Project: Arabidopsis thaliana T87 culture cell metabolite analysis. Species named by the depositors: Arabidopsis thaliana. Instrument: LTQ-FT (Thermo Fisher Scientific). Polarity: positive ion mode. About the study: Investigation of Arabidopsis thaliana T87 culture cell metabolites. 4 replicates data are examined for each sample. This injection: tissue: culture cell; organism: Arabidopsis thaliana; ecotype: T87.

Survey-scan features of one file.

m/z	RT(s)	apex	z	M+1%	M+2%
223.453	1244	7.6e3	-	-	-
987.289	1245	1.5e4	-	-	-
391.284	1246	9.2e3	-	-	-
271.188	1247	1.4e4	-	-	-
207.159	1247	7.3e3	-	-	-
556.239	1248	2.4e4	-	-	-
987.689	1248	1.7e4	-	-	-
903.327	1248	9.8e3	-	-	-
823.077	1249	3.1e4	-	-	-
247.072	1249	8.7e3	-	-	-
786.283	1250	2.2e4	-	-	-
295.267	1250	1.7e4	-	-	-
561.195	1250	9.1e3	-	-	-
370.616	1251	3.8e4	2	29	-
760.199	1251	3.4e4	2	75	-
370.607	1251	3.2e4	2	51	-
247.074	1251	2.1e4	3	40	-
887.281	1251	1.4e4	-	-	-
779.181	1251	1.3e4	-	-	-
370.609	1252	4.0e4	2	41	-
595.167	1252	2.3e4	-	-	-
247.075	1252	2.0e4	-	-	-
431.116	1252	2.0e4	-	-	-
247.076	1252	1.9e4	-	-	-
247.077	1252	1.8e4	-	-	-
749.441	1252	1.5e4	-	-	-
749.525	1253	2.4e4	-	-	-
999.033	1253	1.2e4	-	-	-
1123.533	1253	1.2e4	-	-	-
1124.036	1254	2.7e4	-	-	-
521.203	1254	2.5e4	-	-	-
752.313	1254	7.5e3	-	-	-
1123.911	1255	3.1e4	-	-	-
1284.324	1255	1.8e4	-	-	-
557.243	1255	6.2e3	-	-	-
899.128	1256	1.6e4	-	-	-
999.141	1256	1.6e4	-	-	-
1284.181	1256	1.5e4	-	-	-
898.371	1257	3.0e4	1	54	-
1124.162	1257	1.8e4	-	-	-
